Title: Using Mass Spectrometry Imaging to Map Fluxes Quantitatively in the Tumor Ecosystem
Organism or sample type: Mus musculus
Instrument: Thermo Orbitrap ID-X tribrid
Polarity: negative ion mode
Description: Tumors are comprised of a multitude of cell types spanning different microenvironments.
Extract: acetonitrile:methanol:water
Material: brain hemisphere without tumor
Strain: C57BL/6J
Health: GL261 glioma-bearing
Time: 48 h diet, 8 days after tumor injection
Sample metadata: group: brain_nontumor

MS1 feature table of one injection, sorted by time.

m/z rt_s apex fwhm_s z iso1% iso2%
237.125 40 3.0e4 12 - - -
721.461 40 2.3e4 9 - - -
867.552 41 3.3e4 7 - - -
415.753 41 3.1e4 7 - - -
869.556 41 3.1e4 7 - - -
104.043 41 3.0e4 29 - - -
337.311 41 2.3e4 10 - - -
301.325 43 3.4e4 8 - - -
239.068 43 2.6e4 8 - - -
70.312 43 2.5e4 8 - - -
255.088 43 2.3e4 10 - - -
288.272 43 2.3e4 7 - - -
297.243 45 3.3e4 10 - - -
296.299 45 2.5e4 7 - - -
126.905 46 2.9e4 20 - - -
225.186 46 2.9e4 8 - - -
726.543 46 2.7e4 8 - - -
269.213 46 2.5e4 10 - - -
317.212 46 2.2e4 8 - - -
271.228 46 1.7e4 14 - - -
74.991 46 1.5e4 19 - - -
237.235 46 1.4e4 8 - - -
619.288 48 3.6e4 10 1 49 -
241.072 48 3.2e4 10 - - -
315.196 48 3.2e4 10 - - -
773.535 48 2.8e4 7 - - -
336.327 48 2.7e4 8 - - -
229.181 48 2.7e4 8 - - -
622.299 48 2.5e4 12 - - -
423.275 48 2.5e4 10 - - -
351.217 48 2.4e4 7 - - -
849.602 48 1.8e4 12 - - -
788.520 48 1.5e4 12 - - -
213.150 50 3.5e4 8 - - -
869.566 50 3.0e4 8 - - -
213.015 50 2.1e4 8 - - -
92.035 50 2.1e4 29 - - -
778.562 50 1.8e4 8 - - -
285.126 50 1.8e4 7 - - -
846.587 50 1.7e4 8 - - -
96.977 50 1.6e4 13 - - -
826.559 50 1.6e4 12 - - -
257.155 50 1.5e4 7 - - -
243.160 50 1.3e4 10 - - -
872.590 50 9.7e3 12 - - -
199.134 51 3.3e4 10 - - -
804.576 51 3.2e4 8 - - -
201.113 51 3.2e4 12 - - -
197.082 51 2.7e4 10 - - -
201.150 51 1.9e4 12 - - -
223.028 51 1.5e4 10 - - -
459.202 53 3.2e4 8 - - -
241.145 53 2.9e4 10 - - -
153.092 53 2.6e4 10 - - -
112.052 53 2.5e4 29 - - -
164.080 53 2.2e4 7 - - -
279.124 53 2.1e4 10 - - -
199.098 53 2.1e4 17 - - -
205.108 53 2.0e4 13 - - -
233.155 53 2.0e4 10 - - -
426.285 53 1.9e4 8 - - -
197.118 53 1.9e4 8 - - -
413.197 53 1.8e4 8 - - -
121.029 53 1.8e4 13 - - -
213.113 53 1.7e4 12 - - -
791.591 53 1.6e4 8 - - -
223.134 53 1.6e4 10 - - -
217.108 53 1.5e4 19 - - -
599.319 53 1.5e4 8 - - -
225.113 53 1.4e4 8 - - -
209.118 53 1.2e4 8 - - -
229.108 53 1.2e4 7 - - -
75.962 53 1.1e4 20 - - -
226.181 53 1.1e4 10 - - -
199.061 53 9.5e3 12 - - -
196.025 55 2.8e4 7 - - -
101.024 55 2.8e4 27 - - -
241.108 55 2.0e4 8 - - -
165.041 55 2.0e4 13 - - -
85.029 55 1.9e4 10 - - -
95.980 55 1.8e4 8 - - -
127.076 55 1.8e4 7 - - -
155.071 55 1.4e4 15 - - -
501.282 55 1.3e4 10 - - -
193.087 55 1.3e4 8 - - -
249.171 55 1.2e4 7 - - -
267.114 55 1.2e4 8 - - -
228.161 55 1.1e4 7 - - -
77.970 55 1.1e4 14 - - -
201.059 55 1.1e4 7 - - -
92.022 55 1.0e4 19 - - -
174.122 55 8.0e3 12 - - -
147.084 56 3.1e4 5 - - -
93.001 56 2.4e4 19 - - -
191.128 56 2.4e4 5 - - -
211.098 56 2.0e4 8 - - -
129.056 56 1.7e4 10 - - -
154.087 56 9.4e3 10 - - -
483.760 58 2.7e4 10 2 46 -
185.082 58 2.7e4 10 - - -
187.095 58 2.5e4 8 - - -
842.556 58 2.3e4 9 - - -
436.284 58 9.7e3 8 - - -
628.324 58 9.6e3 14 - - -
241.087 58 8.2e3 7 - - -
172.991 58 7.5e3 7 - - -
73.029 58 6.9e3 12 - - -
503.288 58 6.2e3 10 - - -
559.335 60 3.2e4 7 1 26 -
151.076 60 3.2e4 7 - - -
584.356 60 3.2e4 9 - - -
500.278 60 3.2e4 10 - - -
480.310 60 2.9e4 14 1 25 -
93.035 60 2.3e4 10 - - -
171.012 60 2.2e4 5 - - -
823.582 60 2.1e4 7 - - -
527.288 60 2.0e4 12 - - -
478.294 60 1.9e4 10 - - -
604.325 60 1.7e4 7 - - -
462.299 60 1.5e4 10 - - -
161.082 60 1.5e4 8 - - -
158.090 60 1.4e4 8 - - -
585.350 60 1.4e4 8 - - -
159.066 60 1.3e4 12 - - -
452.278 60 1.2e4 9 - - -
762.509 60 1.2e4 9 - - -
771.930 60 1.1e4 7 2 99 -
139.076 60 1.1e4 7 - - -
469.744 60 1.1e4 9 2 51 -
607.335 60 1.0e4 8 - - -
540.331 60 1.0e4 9 - - -
485.264 60 9.0e3 10 - - -
409.236 60 8.7e3 7 - - -
214.145 60 8.5e3 7 - - -
464.315 60 8.1e3 12 - - -
165.055 60 7.7e3 9 - - -
481.304 60 7.5e3 10 - - -
481.751 60 7.4e3 7 - - -
771.424 60 7.3e3 7 - - -
568.365 60 6.2e3 12 - - -
99.045 60 5.8e3 10 - - -
78.967 60 5.7e3 14 - - -
570.371 60 5.1e3 10 - - -
631.336 60 4.9e3 7 - - -
210.077 60 4.8e3 7 - - -
868.562 60 4.2e3 14 - - -
792.594 60 3.8e3 9 - - -
80.965 60 3.7e3 10 - - -
136.040 61 3.4e4 5 - - -
135.045 61 2.1e4 7 - - -
78.959 61 1.8e4 17 - - -
227.093 61 1.6e4 10 - - -
201.077 61 1.1e4 12 - - -
123.902 61 1.1e4 12 - - -
187.061 61 9.2e3 7 - - -
455.288 61 7.8e3 7 - - -
569.368 61 7.1e3 7 - - -
183.066 61 7.0e3 9 - - -
139.004 61 6.8e3 10 - - -
468.741 61 6.8e3 10 - - -
471.263 61 6.3e3 7 - - -
138.020 61 4.5e3 8 - - -
134.047 63 2.1e4 5 - - -
203.093 63 2.1e4 14 - - -
171.066 63 2.0e4 7 - - -
189.077 63 1.9e4 7 - - -
87.045 63 1.6e4 7 - - -
114.936 63 1.5e4 9 - - -
213.077 63 1.3e4 7 - - -
173.045 63 1.1e4 5 - - -
157.051 63 1.1e4 7 - - -
145.051 63 9.2e3 19 - - -
151.040 63 8.1e3 9 - - -
127.040 63 7.5e3 5 - - -
155.035 63 7.4e3 10 - - -
192.066 63 7.0e3 16 - - -
231.088 63 7.0e3 7 - - -
245.103 63 6.9e3 14 - - -
233.103 63 6.6e3 9 - - -
113.024 63 6.0e3 5 - - -
102.056 63 4.9e3 7 - - -
169.051 63 4.3e3 9 - - -
161.046 63 4.1e3 7 - - -
117.019 63 3.3e3 12 - - -
179.058 63 3.1e3 5 - - -
115.040 65 2.3e4 7 - - -
87.009 65 1.6e4 20 - - -
130.931 65 1.6e4 15 - - -
175.062 65 1.2e4 16 - - -
132.929 65 8.7e3 15 - - -
125.024 65 8.0e3 9 - - -
169.098 65 7.6e3 15 - - -
181.051 65 6.7e3 7 - - -
105.044 65 6.1e3 14 - - -
129.019 65 5.5e3 15 - - -
116.934 65 5.1e3 19 - - -
188.093 65 5.0e3 7 - - -
217.072 65 5.0e3 7 - - -
142.051 65 4.8e3 7 - - -
172.957 65 4.6e3 9 - - -
133.051 65 4.3e3 5 - - -
212.835 67 1.2e4 5 - - -
125.899 67 1.1e4 9 - - -
214.833 67 1.1e4 5 - - -
99.926 67 1.1e4 14 - - -
96.970 67 6.4e3 18 - - -
89.941 67 5.5e3 9 - - -
170.997 67 4.1e3 9 - - -
90.027 68 3.5e4 7 - - -
790.540 68 1.3e4 39 - - -
75.008 68 1.1e4 11 - - -
191.056 68 8.4e3 9 - - -
273.986 68 5.2e3 6 - - -
133.052 68 4.2e3 7 - - -
796.564 68 2.6e3 41 - - -
132.049 68 2.4e3 6 - - -
131.045 68 2.4e3 6 - - -
773.533 68 2.2e3 38 - - -
291.996 68 2.1e3 15 - - -
116.928 70 3.3e4 13 - - -
172.958 70 1.1e4 17 - - -
121.041 70 7.1e3 7 - - -
235.954 70 4.0e3 21 - - -
100.986 70 3.1e3 20 - - -
806.585 70 2.2e3 15 - - -
826.556 70 2.1e3 13 - - -
748.532 72 3.4e3 22 - - -
723.518 72 1.9e3 41 - - -
195.906 72 1.9e3 9 - - -
786.532 72 1.8e3 13 - - -
821.578 74 1.3e4 36 - - -
113.061 74 7.1e3 13 - - -
836.538 74 5.3e3 30 - - -
778.566 74 2.8e3 21 - - -
194.906 76 2.1e4 26 - - -
157.049 76 1.0e4 15 - - -
842.558 76 6.3e3 28 1 63 -
870.588 76 4.9e3 28 1 68 -
775.550 76 4.7e3 30 - - -
767.545 76 4.6e3 38 1 40 -
143.035 76 3.9e3 9 - - -
885.542 76 2.6e3 13 - - -
751.547 76 2.2e3 41 - - -
888.554 76 1.8e3 17 - - -
818.558 76 1.8e3 28 - - -
74.025 76 1.8e3 24 - - -
121.041 78 3.5e4 8 1 6 -
129.019 78 3.4e4 15 - - -
96.977 78 1.5e4 50 - - -
823.583 78 7.6e3 34 1 49 -
762.510 78 5.0e3 17 1 50 -
837.541 78 4.8e3 26 - - -
772.530 78 3.9e3 30 - - -
102.056 78 3.9e3 22 - - -
832.609 78 3.8e3 17 1 53 -
845.568 78 3.4e3 9 1 52 -
868.573 78 2.0e3 21 - - -
895.590 78 2.0e3 21 - - -
834.582 78 1.7e3 8 - - -
85.029 80 6.9e3 9 - - -
71.014 80 4.1e3 8 - - -
79.030 80 3.6e3 11 - - -
96.985 80 3.3e3 32 - - -
76.011 80 2.3e3 19 - - -
195.906 82 2.4e3 28 - - -
108.996 83 3.0e4 25 - - -
95.980 83 2.1e4 33 - - -
834.533 83 2.1e4 26 - - -
101.024 83 5.5e3 9 - - -
94.039 83 4.5e3 11 - - -
272.883 83 2.1e3 28 - - -
792.547 85 2.7e3 26 - - -
258.000 85 2.1e3 13 - - -
820.574 87 3.3e4 36 - - -
848.606 87 5.7e3 36 1 51 -
108.995 87 4.7e3 23 - - -
866.559 87 4.0e3 30 1 56 -
255.229 87 3.7e3 21 - - -
185.082 87 2.6e3 11 - - -
138.019 87 2.2e3 11 - - -
121.041 89 3.0e4 11 - - -
71.014 89 8.1e3 15 - - -
130.931 89 3.1e3 15 - - -
211.061 89 2.8e3 13 - - -
115.002 91 1.7e4 19 - - -
151.040 91 1.1e4 8 - - -
79.030 91 8.9e3 23 - - -
774.544 91 6.5e3 23 - - -
94.039 91 6.5e3 9 - - -
193.062 91 6.1e3 9 - - -
109.041 91 5.9e3 8 - - -
117.929 91 5.6e3 33 - - -
130.944 91 5.2e3 8 - - -
87.009 91 5.0e3 9 - - -
100.933 91 4.4e3 9 - - -
93.019 91 4.0e3 9 - - -
83.025 91 3.8e3 8 - - -
99.020 91 3.4e3 9 - - -
134.894 91 3.3e3 30 - - -
722.515 91 3.1e3 26 - - -
789.579 91 2.5e3 34 - - -
87.003 91 1.7e3 26 - - -
75.962 93 1.1e4 43 - - -
746.516 93 6.7e3 19 - - -
77.970 93 6.4e3 35 - - -
101.061 93 5.5e3 24 - - -
791.591 93 5.3e3 34 - - -
74.991 93 3.1e3 13 - - -
154.087 93 1.8e3 13 - - -
87.045 93 1.8e3 21 - - -
91.021 95 2.5e4 13 - - -
93.001 95 2.3e4 23 - - -
103.039 95 1.7e4 13 - - -
116.927 95 1.7e4 11 - - -
100.934 95 9.3e3 8 - - -
791.542 95 5.3e3 25 - - -
134.047 95 5.1e3 13 - - -
870.591 95 4.1e3 11 - - -
93.000 95 4.0e3 21 - - -
258.921 95 2.5e3 23 - - -
146.908 95 1.7e3 9 - - -
99.926 97 3.4e4 9 - - -
794.559 97 1.2e4 26 - - -
766.538 97 9.0e3 25 1 40 13
746.513 97 8.5e3 21 - - -
750.539 97 4.6e3 17 1 39 -
99.925 97 4.3e3 8 - - -
93.019 97 4.2e3 24 - - -
748.532 97 3.1e3 13 1 52 -
849.609 97 3.0e3 15 - - -
142.014 97 2.1e3 24 - - -
68.996 97 1.7e3 21 - - -
823.586 99 4.7e3 13 - - -
726.546 99 3.5e3 36 1 49 -
762.510 99 3.5e3 21 - - -
93.009 99 2.5e3 13 - - -
837.544 99 2.3e3 11 1 55 -
116.934 99 2.3e3 21 - - -
112.984 100 1.1e4 21 1 11 -
835.537 100 7.5e3 17 - - -
766.543 100 6.7e3 21 - - -
822.582 100 5.3e3 11 - - -
791.596 100 5.2e3 9 - - -
750.547 100 4.6e3 36 1 39 -
198.954 100 4.5e3 38 - - -
112.050 100 4.1e3 22 - - -
118.927 100 3.9e3 15 - - -
325.184 100 3.5e3 32 - - -
239.140 100 2.5e3 28 - - -
276.932 100 2.5e3 36 - - -
87.004 100 2.2e3 9 - - -
728.560 100 2.1e3 19 - - -
112.051 102 2.7e4 32 - - -
114.934 102 7.6e3 6 - - -
524.279 102 6.7e3 9 1 27 -
584.356 102 6.2e3 13 1 36 -
582.341 102 5.0e3 13 1 43 -
311.169 102 3.5e3 24 - - -
481.314 102 2.8e3 13 - - -
96.985 102 2.7e3 26 - - -
464.315 102 2.6e3 15 1 44 -
162.982 102 2.6e3 28 - - -
141.007 102 2.4e3 13 - - -
599.322 102 2.4e3 13 - - -
842.546 102 2.3e3 11 1 54 -
248.080 102 2.2e3 32 - - -
436.282 102 2.0e3 13 - - -
663.570 102 1.9e3 17 - - -
83.025 104 3.2e4 8 - - -
116.927 104 3.1e4 6 - - -
159.066 104 8.0e3 11 - - -
133.992 104 6.3e3 9 - - -
527.290 104 2.0e3 9 - - -
846.576 104 1.9e3 15 - - -
210.008 104 1.9e3 8 - - -
100.986 104 1.8e3 22 - - -
117.929 106 2.2e4 17 1 7 -
584.359 106 6.5e3 11 - - -
478.295 106 5.3e3 11 - - -
500.280 106 5.3e3 15 1 33 -
97.931 106 2.4e3 15 - - -
68.996 106 2.2e3 11 - - -
105.936 106 2.0e3 15 - - -
237.125 108 3.1e4 11 1 12 -
556.324 108 2.9e4 11 1 18 7
151.040 108 2.2e4 17 1 6 -
480.310 108 1.3e4 13 - - -
114.934 108 8.8e3 17 - - -
559.333 108 7.4e3 13 - - -
147.066 108 7.0e3 8 - - -
452.279 108 5.2e3 8 - - -
99.925 108 5.2e3 6 - - -
455.289 108 4.0e3 8 - - -
223.036 108 3.7e3 6 - - -
462.300 108 3.5e3 11 1 32 -
171.066 108 3.5e3 22 - - -
100.926 108 3.4e3 15 - - -
103.003 108 2.7e3 9 - - -
129.056 108 2.6e3 23 - - -
96.970 108 2.5e3 30 - - -
